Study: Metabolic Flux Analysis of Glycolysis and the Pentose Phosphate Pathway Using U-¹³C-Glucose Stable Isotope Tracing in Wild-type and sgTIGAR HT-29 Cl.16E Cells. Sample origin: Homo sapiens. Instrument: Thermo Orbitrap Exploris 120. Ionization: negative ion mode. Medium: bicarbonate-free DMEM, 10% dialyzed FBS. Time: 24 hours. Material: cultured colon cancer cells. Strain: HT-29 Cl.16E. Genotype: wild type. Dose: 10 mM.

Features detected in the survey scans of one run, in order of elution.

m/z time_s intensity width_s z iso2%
110.981 101 3.9e5 2 - -
240.087 101 3.6e5 5 - -
155.074 101 3.4e5 5 - -
240.051 101 3.2e5 5 - -
329.123 101 2.5e5 4 - -
237.077 101 2.4e5 6 - -
238.045 101 8.8e5 5 1 -
108.007 101 3.1e5 3 - -
334.140 101 2.8e5 4 - -
158.082 101 2.6e5 9 1 -
116.929 102 4.7e5 5 - -
239.083 102 2.6e5 5 - -
119.947 103 2.9e5 3 - -
119.947 105 3.2e5 7 - -
143.991 105 3.9e5 5 - -
192.061 105 2.6e5 6 - -
178.051 107 2.1e5 2 - -
191.103 107 2.6e5 5 - -
143.991 107 4.3e5 2 - -
143.991 109 4.3e5 3 - -
236.004 110 3.7e5 3 1 -
108.020 110 2.4e5 3 1 -
136.007 111 4.1e5 1 - -
163.018 112 7.5e5 2 1 5
247.996 112 2.6e5 4 - -
136.007 112 5.6e5 3 - -
168.989 114 3.6e5 4 - -
186.114 114 1.2e6 5 1 -
143.991 115 4.4e5 4 - -
143.991 116 5.1e5 1 - -
117.056 116 2.1e5 2 - -
168.989 117 3.4e5 10 - -
117.056 117 2.8e5 3 1 -
119.947 119 2.1e5 2 - -
272.090 120 9.9e5 4 1 -
349.077 120 4.4e5 4 1 -
352.051 120 4.0e5 4 1 -
217.003 121 9.5e5 12 - -
119.947 121 2.1e5 1 - -
143.991 122 5.0e5 7 - -
119.947 123 2.2e5 1 - -
143.991 123 5.5e5 2 1 -
234.976 124 3.9e5 19 - -
85.004 125 4.2e5 37 - -
223.020 126 2.8e5 27 - -
119.947 126 2.3e5 4 - -
201.026 127 1.3e6 27 - -
217.003 127 1.1e6 19 - -
130.051 127 3.4e5 2 - -
119.947 127 2.2e5 1 - -
143.991 128 6.1e5 4 - -
305.023 128 4.6e5 26 - -
387.026 128 2.8e5 26 - -
203.023 128 2.0e5 30 - -
119.947 128 2.4e5 4 - -
143.991 129 5.1e5 2 - -
242.039 129 2.7e5 5 1 -
492.084 130 2.4e5 2 - -
72.009 130 4.6e5 1 - -
410.081 130 3.9e5 3 - -
328.078 130 2.3e5 4 1 -
148.049 130 6.3e5 1 - -
130.051 131 1.7e6 2 - -
516.142 131 2.1e5 6 - -
72.009 131 1.2e6 1 - -
144.067 131 3.6e5 4 - -
597.142 131 2.9e5 7 - -
157.062 131 7.5e5 4 1 -
86.025 131 4.0e5 4 - -
621.200 132 3.2e5 4 - -
165.069 132 2.9e5 2 - -
598.202 132 2.7e5 4 - -
340.034 132 2.3e5 5 1 -
391.125 132 1.9e5 5 - -
436.110 132 1.9e5 5 - -
352.136 132 1.8e6 4 - -
515.139 132 6.9e5 6 - -
221.113 132 3.6e5 4 - -
322.061 132 3.2e5 7 - -
197.155 132 2.0e5 13 - -
72.009 132 1.7e6 1 - -
130.051 132 1.5e6 2 1 -
433.136 132 1.4e6 5 1 -
116.929 132 7.1e5 6 - -
103.040 132 3.7e5 4 - -
276.078 132 2.3e5 2 - -
269.139 132 2.2e5 5 - -
823.232 132 1.9e5 3 1 -
271.052 132 1.9e5 2 - -
538.194 132 1.5e6 4 1 6
620.197 132 1.2e6 4 - -
302.094 132 8.3e5 3 - -
238.095 132 7.4e5 3 - -
269.055 132 5.3e5 3 - -
702.200 132 5.1e5 4 1 -
145.053 132 4.7e5 2 - -
807.258 132 4.6e5 4 1 -
274.071 132 4.5e5 3 - -
636.170 132 4.1e5 4 1 -
303.097 132 3.2e5 3 - -
550.149 132 2.7e5 4 - -
240.101 132 2.6e5 2 - -
277.081 132 2.2e5 2 - -
91.055 132 2.0e5 4 - -
202.079 133 1.1e6 5 - -
222.030 133 8.0e5 6 1 47
296.074 133 7.3e5 3 1 -
367.106 133 7.2e5 4 1 -
233.078 133 6.5e5 3 1 -
239.098 133 6.2e5 3 - -
275.075 133 5.4e5 4 - -
247.078 133 5.0e5 7 - -
143.046 133 5.0e5 3 1 -
146.056 133 4.9e5 3 - -
725.254 133 4.1e5 3 1 14
148.063 133 2.9e5 2 - -
554.167 133 2.6e5 4 1 -
516.199 133 2.3e5 3 1 -
518.113 133 2.2e5 5 - -
718.173 133 2.1e5 4 - -
614.179 133 2.1e5 3 1 -
301.090 133 7.0e5 3 - -
203.087 133 6.3e5 4 - -
115.040 133 4.5e5 4 1 -
166.078 133 3.9e5 4 1 -
165.069 133 3.9e5 2 1 -
304.100 133 3.2e5 3 - -
160.936 133 3.2e5 19 - -
241.105 133 2.6e5 3 - -
243.160 133 2.6e5 4 - -
201.071 133 2.0e5 5 - -
306.083 133 3.8e5 7 1 -
411.141 133 3.7e5 4 1 -
445.091 133 2.9e5 4 - -
427.119 133 2.7e5 4 - -
531.113 133 2.2e5 6 - -
280.013 133 2.5e5 5 - -
227.104 133 2.1e5 2 - -
705.174 133 2.0e5 4 - -
493.144 134 2.3e5 5 - -
446.089 134 2.0e5 5 - -
168.989 134 3.4e5 17 - -
134.895 134 1.9e5 8 - -
410.081 136 3.5e5 4 - -
130.087 136 1.3e6 1 - -
235.974 136 3.2e5 54 - -
492.084 136 2.5e5 3 - -
143.991 136 3.3e5 4 - -
305.023 137 2.5e5 3 - -
165.075 137 8.6e5 4 - -
215.065 138 1.6e6 1 - -
481.154 138 2.3e5 3 1 -
317.148 138 1.2e6 4 1 -
293.175 139 2.6e5 5 - -
248.079 139 2.1e5 2 - -
243.062 139 7.1e5 3 1 -
160.007 139 3.0e5 4 - -
70.030 139 2.8e5 4 - -
153.031 139 2.0e5 2 - -
209.155 139 6.4e5 6 1 -
253.145 139 3.7e5 6 - -
463.144 139 2.1e5 4 1 -
399.151 139 2.0e5 4 1 -
364.282 139 6.1e5 2 1 -
208.065 139 5.2e5 4 1 -
294.094 139 2.8e5 7 1 -
534.217 139 2.3e5 3 1 -
244.985 139 2.2e5 4 - -
449.194 139 2.1e5 2 - -
246.028 139 2.1e5 4 - -
578.252 139 1.9e5 3 1 -
518.244 140 7.2e5 4 1 -
436.240 140 5.9e5 3 1 -
600.247 140 4.5e5 4 - -
359.150 140 3.4e5 4 1 -
496.249 140 2.3e5 3 1 -
188.046 140 5.7e5 5 - -
529.173 140 4.8e5 5 1 -
288.077 140 4.8e5 5 1 -
343.172 140 4.2e5 4 1 17
265.148 140 2.0e5 6 - -
202.079 140 1.1e6 3 1 -
365.167 140 1.1e6 4 1 -
447.170 140 8.8e5 4 1 -
203.087 140 6.3e5 3 - -
299.138 140 5.3e5 3 1 14
307.047 140 2.3e5 4 - -
441.153 140 2.3e5 5 - -
671.320 140 2.1e5 3 1 -
116.929 140 5.1e5 8 - -
378.120 140 3.2e5 4 1 -
425.176 140 2.4e5 4 1 22
201.071 140 2.4e5 3 1 -
216.068 140 2.2e5 5 1 -
298.130 140 2.1e5 5 1 -
682.250 140 2.1e5 4 1 -
611.176 140 1.9e5 5 1 -
114.056 141 2.9e5 6 - -
272.099 141 5.5e5 5 1 18
85.004 142 4.4e5 23 - -
